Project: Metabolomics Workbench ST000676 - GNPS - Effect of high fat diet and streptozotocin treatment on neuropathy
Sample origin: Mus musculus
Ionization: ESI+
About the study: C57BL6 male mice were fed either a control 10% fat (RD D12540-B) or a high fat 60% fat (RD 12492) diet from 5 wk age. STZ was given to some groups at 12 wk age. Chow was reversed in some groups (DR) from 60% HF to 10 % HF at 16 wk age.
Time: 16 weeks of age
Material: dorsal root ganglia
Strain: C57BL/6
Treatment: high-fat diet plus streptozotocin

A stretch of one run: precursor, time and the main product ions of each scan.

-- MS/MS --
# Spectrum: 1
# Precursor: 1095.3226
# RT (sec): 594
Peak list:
1) 59.0632; 382
2) 430.2945; 166
3) 616.5770; 223
4) 634.5944; 50
5) 648.6087; 51
6) 650.6051; 153
7) 650.6431; 255
8) 666.6262; 155
9) 666.6444; 103
10) 667.6196; 103
11) 667.6443; 155
12) 667.6688; 52
13) 668.6527; 934
14) 849.7076; 408
15) 1035.6769; 64
16) 1037.6650; 257
17) 1060.9233; 1409
18) 1070.8433; 262
19) 1070.8804; 616
20) 1070.9163; 794
21) 1076.9375; 379
22) 1076.9554; 328
23) 1077.9434; 689
24) 1077.9792; 66
25) 1078.8816; 459
26) 1078.9242; 1017
27) 1095.3199; 10000

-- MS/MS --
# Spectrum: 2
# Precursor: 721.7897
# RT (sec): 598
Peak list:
1) 102.1278; 1774
2) 184.0710; 315
3) 214.1520; 463
4) 284.2940; 320
5) 340.3546; 389
6) 397.2853; 842
7) 451.2199; 359
8) 508.5823; 3918
9) 509.5803; 2294
10) 509.6116; 1001
11) 580.5400; 1592
12) 606.5577; 5986
13) 620.6760; 10000
14) 620.7218; 316
15) 634.6681; 319
16) 634.6906; 2917
17) 639.5086; 854
18) 663.7220; 652
19) 704.7481; 448
20) 721.7865; 9106

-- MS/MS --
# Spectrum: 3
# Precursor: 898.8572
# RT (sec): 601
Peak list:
1) 508.5823; 8138
2) 597.4896; 585
3) 598.4915; 2068
4) 599.4998; 4933
5) 600.5067; 9218
6) 601.5099; 10000
7) 602.5223; 1996
8) 603.5244; 2123
9) 863.7405; 815
10) 881.7501; 8872
11) 895.9046; 356

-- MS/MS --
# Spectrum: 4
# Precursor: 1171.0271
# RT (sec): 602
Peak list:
1) 508.5818; 10000
2) 1114.9260; 334
3) 1171.0276; 6680

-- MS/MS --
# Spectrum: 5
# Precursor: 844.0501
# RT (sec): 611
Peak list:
1) 184.0724; 10000
2) 565.6100; 898
3) 577.5150; 3630
4) 659.5996; 4524
5) 659.6243; 2586
6) 825.8212; 1447

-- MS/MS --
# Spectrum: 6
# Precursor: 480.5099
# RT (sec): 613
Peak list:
1) 88.1136; 842
2) 89.1168; 343
3) 167.9950; 355
4) 338.3783; 398
5) 339.2918; 605
6) 356.3878; 8462
7) 462.2458; 264
8) 480.5157; 10000

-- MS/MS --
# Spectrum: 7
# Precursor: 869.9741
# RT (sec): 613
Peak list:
1) 184.0744; 4222
2) 522.5739; 8003
3) 565.7969; 3702
4) 573.4927; 2794
5) 599.5058; 10000
6) 603.5172; 3824
7) 684.6038; 1018
8) 855.7454; 4550

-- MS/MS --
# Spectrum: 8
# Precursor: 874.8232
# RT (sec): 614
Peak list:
1) 263.2366; 399
2) 573.4878; 1341
3) 574.4925; 4023
4) 575.4990; 6727
5) 576.5071; 9248
6) 577.5109; 10000
7) 578.5231; 2173
8) 579.5264; 2312
9) 599.5034; 1976
10) 600.5079; 6639
11) 601.5117; 8407
12) 602.5253; 2372
13) 603.5267; 3133
14) 605.5428; 317
15) 689.6447; 1221
16) 839.7382; 994
17) 857.7520; 7699
18) 871.9861; 335

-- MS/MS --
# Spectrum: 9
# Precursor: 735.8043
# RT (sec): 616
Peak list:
1) 88.1131; 644
2) 184.0723; 421
3) 648.7005; 10000
4) 735.8043; 4502

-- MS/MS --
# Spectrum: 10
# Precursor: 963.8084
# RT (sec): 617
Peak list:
1) 59.0629; 367
2) 523.4607; 72
3) 616.5154; 73
4) 685.4348; 488
5) 827.7010; 145
6) 878.7338; 993
7) 903.7289; 2035
8) 903.7791; 191
9) 904.7049; 202
10) 905.7391; 1166
11) 946.8069; 116
12) 963.8104; 10000

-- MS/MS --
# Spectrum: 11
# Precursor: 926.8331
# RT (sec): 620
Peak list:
1) 536.6125; 10000
2) 576.5073; 626
3) 577.5112; 756
4) 578.5193; 726
5) 579.5258; 661
6) 601.5181; 520
7) 602.5232; 752
8) 603.5244; 1270
9) 604.5354; 1543
10) 605.5397; 1483
11) 625.5182; 568
12) 626.5218; 1803
13) 627.5259; 2325
14) 628.5379; 811
15) 629.5397; 1200
16) 652.5378; 894
17) 653.5361; 1353
18) 891.7702; 343
19) 909.7828; 3590

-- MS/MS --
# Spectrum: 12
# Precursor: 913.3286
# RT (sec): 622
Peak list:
1) 599.5056; 118
2) 600.5001; 93
3) 607.8589; 176
4) 608.8604; 2465
5) 609.8682; 2896
6) 610.8741; 2260
7) 611.8807; 1594
8) 612.8826; 1126
9) 613.8951; 381
10) 615.5354; 285
11) 616.5385; 88
12) 913.3222; 10000

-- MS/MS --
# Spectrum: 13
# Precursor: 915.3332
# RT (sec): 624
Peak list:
1) 609.8677; 799
2) 610.8734; 6318
3) 611.8802; 6606
4) 612.8862; 4622
5) 613.8918; 1968
6) 614.8975; 257
7) 915.3333; 10000

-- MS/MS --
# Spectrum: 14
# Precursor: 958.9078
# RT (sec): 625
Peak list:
1) 59.0629; 936
2) 74.0978; 386
3) 102.1283; 10000

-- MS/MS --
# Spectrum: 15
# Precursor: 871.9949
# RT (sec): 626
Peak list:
1) 86.0969; 320
2) 184.0746; 10000
3) 237.2262; 531
4) 536.6178; 4126
5) 551.4801; 810
6) 573.4937; 4994
7) 574.4609; 551
8) 574.4875; 1515
9) 574.5128; 1240
10) 575.5130; 3642
11) 576.4885; 1656
12) 576.5144; 828
13) 592.6522; 1679
14) 592.6814; 559
15) 593.6393; 3780
16) 593.6718; 3920
17) 593.6948; 1120
18) 597.4897; 843
19) 599.4895; 4079
20) 600.5139; 2675
21) 601.5031; 4026
22) 687.6118; 1765
23) 687.6465; 2648
24) 853.7871; 504

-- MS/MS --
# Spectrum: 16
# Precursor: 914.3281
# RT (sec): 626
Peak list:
1) 608.8559; 482
2) 609.8665; 3909
3) 610.8729; 4353
4) 611.8789; 3352
5) 612.8850; 1934
6) 613.8883; 920
7) 914.3262; 10000

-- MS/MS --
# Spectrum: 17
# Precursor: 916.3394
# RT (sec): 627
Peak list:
1) 610.8750; 837
2) 611.8795; 6406
3) 612.8864; 6143
4) 613.8917; 2781
5) 614.8964; 382
6) 916.3383; 10000

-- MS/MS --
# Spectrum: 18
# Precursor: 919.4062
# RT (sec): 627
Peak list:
1) 612.8848; 690
2) 613.8912; 6636
3) 614.8951; 10000
4) 615.8981; 1016

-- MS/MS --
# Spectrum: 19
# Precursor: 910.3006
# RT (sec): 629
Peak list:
1) 339.2814; 141
2) 604.8392; 122
3) 605.8449; 1501
4) 606.8445; 2015
5) 607.8555; 1878
6) 608.8635; 1727
7) 609.8671; 1327
8) 610.8704; 1045
9) 611.8509; 90
10) 611.8775; 393
11) 611.9009; 140
12) 612.8870; 298
13) 613.8995; 114
14) 627.5380; 129
15) 627.5595; 91
16) 628.5457; 216
17) 892.7899; 80
18) 893.6185; 171
19) 910.3010; 10000

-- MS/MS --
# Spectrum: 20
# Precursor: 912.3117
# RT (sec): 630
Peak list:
1) 591.5308; 207
2) 599.5170; 69
3) 606.8447; 137
4) 607.8551; 1744
5) 608.8585; 1960
6) 609.8698; 1731
7) 610.8741; 1285
8) 611.8784; 828
9) 612.8859; 575
10) 613.8855; 148
11) 625.5216; 83
12) 829.7208; 79
13) 895.7880; 96
14) 912.3132; 10000

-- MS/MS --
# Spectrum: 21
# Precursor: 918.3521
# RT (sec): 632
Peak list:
1) 612.8873; 911
2) 613.8924; 8354
3) 614.8969; 1000
4) 918.3524; 10000

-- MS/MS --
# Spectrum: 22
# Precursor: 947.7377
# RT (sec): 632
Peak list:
1) 88.1132; 9383
2) 89.0716; 705
3) 89.1159; 909
4) 577.5147; 1249
5) 603.5340; 614
6) 876.8045; 364
7) 881.7567; 1285
8) 930.8119; 388
9) 947.7484; 10000

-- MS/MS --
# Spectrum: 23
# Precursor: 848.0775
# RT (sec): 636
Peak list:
1) 184.0717; 776
2) 263.2348; 696
3) 339.2882; 2107
4) 369.3612; 1099
5) 480.2939; 626
6) 547.4617; 669
7) 548.4728; 670
8) 549.4896; 5961
9) 550.4943; 671
10) 550.5258; 1006
11) 551.4822; 1511
12) 551.5021; 5419
13) 552.5295; 1680
14) 565.5494; 1020
15) 574.4825; 3083
16) 574.5250; 1713
17) 575.4965; 9605
18) 576.5049; 7477
19) 577.5175; 3091
20) 591.5307; 695
21) 602.5165; 2105
22) 661.5954; 2942
23) 662.5981; 2023
24) 662.6266; 1288
25) 760.6070; 2366
26) 760.8251; 10000
27) 760.8654; 1578
28) 830.8473; 412

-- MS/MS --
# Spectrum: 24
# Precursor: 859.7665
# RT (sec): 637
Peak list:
1) 184.0725; 221
2) 561.5220; 119
3) 575.5031; 523
4) 577.5176; 3379
5) 579.5352; 797
6) 603.5364; 2695
7) 605.5573; 170
8) 718.6957; 119
9) 841.7652; 251
10) 859.7738; 10000

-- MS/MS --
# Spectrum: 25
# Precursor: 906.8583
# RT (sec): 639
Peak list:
1) 602.5234; 901
2) 603.5307; 2610
3) 604.5340; 6247
4) 605.5419; 8482
5) 606.5449; 10000
6) 607.5506; 7688
7) 608.5623; 2660
8) 609.5619; 1600
9) 889.8053; 1472

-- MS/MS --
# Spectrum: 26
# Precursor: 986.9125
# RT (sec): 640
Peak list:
1) 88.1173; 88
2) 102.0931; 56
3) 102.1284; 1225
4) 328.3570; 294
5) 356.3848; 69
6) 591.5317; 51
7) 601.5204; 77
8) 603.5276; 396
9) 604.5511; 55
10) 605.5598; 64
11) 639.5747; 175
12) 885.7621; 139
13) 892.7719; 78
14) 969.8337; 65
15) 986.9043; 10000

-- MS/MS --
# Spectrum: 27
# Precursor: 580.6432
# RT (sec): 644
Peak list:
1) 282.3137; 357
2) 284.3297; 284
3) 300.3233; 457
4) 301.1407; 4231
5) 302.1435; 4375
6) 580.6399; 10000

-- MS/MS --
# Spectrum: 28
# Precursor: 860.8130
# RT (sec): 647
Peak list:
1) 184.0690; 970
2) 537.5231; 324
3) 559.5020; 621
4) 561.5195; 3080
5) 561.5435; 965
6) 563.5410; 10000
7) 564.6441; 1247
8) 565.5511; 499
9) 573.4866; 335
10) 573.5038; 335
11) 575.5026; 504
12) 581.6345; 422
13) 582.6732; 591
14) 587.5156; 1078
15) 587.5410; 3386
16) 589.5399; 1420
17) 589.5717; 1001
18) 601.5026; 687
19) 601.5249; 588
20) 603.5321; 1117
21) 675.6285; 4133
22) 802.8626; 396
23) 843.6333; 610
24) 843.7539; 457
25) 843.7849; 1750
26) 843.8383; 966
27) 857.7400; 512

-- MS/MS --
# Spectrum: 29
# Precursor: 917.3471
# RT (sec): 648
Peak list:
1) 611.8818; 479
2) 612.8862; 5918
3) 613.8922; 3342
4) 614.8972; 300
5) 917.3477; 10000

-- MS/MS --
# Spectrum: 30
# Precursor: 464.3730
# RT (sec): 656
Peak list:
1) 74.0976; 8154
2) 102.1287; 290
3) 341.0186; 530
4) 343.0233; 266
5) 382.2951; 281
6) 429.2562; 595
7) 429.2781; 446
8) 431.0829; 596
9) 447.1042; 455
10) 447.1394; 1063
11) 464.3776; 10000

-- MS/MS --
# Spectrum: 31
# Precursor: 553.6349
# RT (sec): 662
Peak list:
1) 339.3818; 353
2) 356.3892; 6221
3) 357.3924; 10000

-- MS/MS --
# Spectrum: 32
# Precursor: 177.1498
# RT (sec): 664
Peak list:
1) 59.0511; 10000
2) 98.9784; 3638
3) 101.0973; 2815
4) 119.0268; 2407
5) 131.0825; 468
6) 134.0964; 2673
7) 136.1085; 429
8) 148.1145; 746
9) 149.0236; 2344
10) 158.9942; 309
11) 159.0218; 464
12) 159.1420; 1289
13) 160.1112; 1034

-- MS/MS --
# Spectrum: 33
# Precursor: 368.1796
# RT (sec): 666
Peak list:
1) 88.1124; 10000
2) 89.1163; 4702
3) 90.1189; 488
4) 149.1331; 318
5) 199.9661; 582
6) 281.0907; 727
7) 323.3156; 935
8) 351.2408; 569

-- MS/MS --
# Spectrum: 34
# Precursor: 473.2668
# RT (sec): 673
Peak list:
1) 59.0626; 1284
2) 88.1132; 260
3) 102.1273; 140
4) 195.0069; 81
5) 210.9970; 85
6) 226.9995; 110
7) 249.0671; 299
8) 301.1425; 468
9) 305.1244; 89
10) 357.1553; 193
11) 361.1849; 111
12) 361.2010; 222
13) 368.9158; 168
14) 378.9186; 256
15) 411.0077; 148
16) 412.9185; 104
17) 413.0181; 104
18) 413.1512; 119
19) 413.2672; 2566
20) 414.2751; 253
21) 415.2745; 208
22) 417.2550; 328
23) 456.2945; 109
24) 471.7582; 190
25) 473.2643; 10000

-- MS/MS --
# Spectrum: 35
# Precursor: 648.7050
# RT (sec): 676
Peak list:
1) 264.2701; 191
2) 272.2903; 97
3) 338.3750; 143
4) 356.3941; 92
5) 442.2858; 124
6) 606.6829; 145
7) 606.7211; 96
8) 613.6568; 230
9) 630.6177; 209
10) 631.4398; 184
11) 631.6451; 239
12) 631.6799; 2605
13) 646.6161; 149
14) 648.7101; 10000

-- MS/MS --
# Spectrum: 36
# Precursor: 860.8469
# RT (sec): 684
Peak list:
1) 97.0987; 90
2) 184.0734; 195
3) 531.5175; 128
4) 533.5226; 618
5) 533.5540; 120
6) 535.5170; 137
7) 559.5419; 331
8) 561.5588; 2047
9) 563.5761; 2275
10) 587.5759; 998
11) 589.5905; 2842
12) 620.6971; 98
13) 661.6249; 104
14) 675.6279; 2935
15) 800.8225; 129
16) 802.8741; 1421
17) 842.8821; 264
18) 843.6555; 88
19) 843.8062; 411
20) 843.8521; 194
21) 843.8983; 92
22) 843.9351; 103
23) 860.8441; 10000

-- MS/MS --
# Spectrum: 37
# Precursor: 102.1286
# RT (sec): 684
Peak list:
1) 58.0679; 1282
2) 60.0477; 8652
3) 60.0844; 2485
4) 72.0836; 264
5) 74.0982; 872
6) 102.1283; 10000

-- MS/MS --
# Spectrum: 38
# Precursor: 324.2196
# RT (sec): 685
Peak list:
1) 80.9503; 553
2) 86.0954; 311
3) 88.1088; 419
4) 101.0626; 505
5) 113.0652; 475
6) 149.0239; 5044
7) 159.1215; 423
8) 203.9832; 798
9) 205.0850; 1657
10) 205.0975; 800
11) 223.1084; 751
12) 239.0053; 518
13) 247.2436; 702
14) 264.0174; 363
15) 264.0472; 726
16) 279.1617; 4358
17) 282.1811; 282
18) 307.1891; 392
19) 307.2497; 587
20) 324.2201; 10000

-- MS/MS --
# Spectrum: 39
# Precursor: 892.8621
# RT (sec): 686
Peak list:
1) 563.5351; 693
2) 565.5736; 264
3) 575.3725; 550
4) 577.5205; 540
5) 577.5560; 174
6) 591.5709; 955
7) 593.5850; 4451
8) 605.5492; 324
9) 619.5975; 5703
10) 621.6178; 542
11) 647.6370; 295
12) 709.6144; 186
13) 810.6038; 351
14) 827.6479; 952
15) 827.6948; 174
16) 834.6973; 216
17) 857.7074; 696
18) 857.7417; 343
19) 875.7028; 293
20) 875.8408; 947
21) 875.8887; 179
22) 892.8517; 10000

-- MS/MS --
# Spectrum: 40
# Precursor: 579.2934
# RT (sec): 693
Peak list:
1) 301.1414; 10000
2) 579.2906; 1941

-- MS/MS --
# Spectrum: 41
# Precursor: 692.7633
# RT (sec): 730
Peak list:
1) 300.3218; 307
2) 301.1413; 2349
3) 302.1447; 1625
4) 328.3575; 8921
5) 356.3896; 889
6) 370.4046; 533
7) 413.2665; 5361
8) 414.2691; 8672
9) 538.5907; 453
10) 577.5201; 3916
11) 692.7629; 10000

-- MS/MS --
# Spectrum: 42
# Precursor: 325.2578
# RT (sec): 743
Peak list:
1) 84.0813; 438
2) 88.1132; 10000
3) 149.0223; 1040
4) 150.0276; 898
5) 181.0592; 413
6) 196.1481; 477
7) 204.9862; 1001
8) 209.0755; 395
9) 222.9460; 407
10) 223.1060; 1095
11) 224.1145; 511
12) 224.1701; 511
13) 238.1539; 1131
14) 242.1504; 531
15) 242.1850; 1831
16) 242.9702; 665
17) 264.9438; 472
18) 264.9818; 694
19) 264.9953; 1027
20) 265.0368; 527
21) 267.1643; 613
22) 280.1635; 1884
23) 280.9057; 514
24) 283.1751; 918
25) 284.1606; 977
26) 284.1753; 661
27) 307.1881; 478
28) 308.1681; 539

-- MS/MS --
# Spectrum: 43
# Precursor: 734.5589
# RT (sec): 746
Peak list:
1) 184.0722; 1685
2) 244.2619; 84
3) 272.2949; 171
4) 282.3144; 245
5) 286.3105; 185
6) 300.3257; 359
7) 312.3657; 147
8) 328.3546; 670
9) 356.3896; 63
10) 356.9775; 55
11) 357.3904; 64
12) 370.4015; 107
13) 370.4206; 67
14) 394.4502; 70
15) 412.4522; 163
16) 443.2829; 55
17) 454.4958; 237
18) 496.5451; 133
19) 538.5919; 58
20) 580.6224; 56
21) 580.6400; 106
22) 604.6687; 54
23) 609.2527; 263
24) 646.7260; 93
25) 717.4521; 70
26) 717.5655; 55
27) 732.4835; 83
28) 734.5680; 10000

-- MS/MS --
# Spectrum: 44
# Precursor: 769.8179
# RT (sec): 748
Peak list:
1) 491.3615; 53
2) 495.4333; 56
3) 496.4486; 88
4) 524.4938; 74
5) 580.5316; 67
6) 627.5355; 54
7) 628.5420; 618
8) 654.5642; 71
9) 707.8945; 58
10) 707.9246; 51
11) 709.4990; 83
12) 710.1005; 83
13) 710.5071; 83
14) 726.5021; 78
15) 751.7562; 73
16) 751.7934; 99
17) 752.5035; 102
18) 767.3847; 53
19) 769.8179; 10000
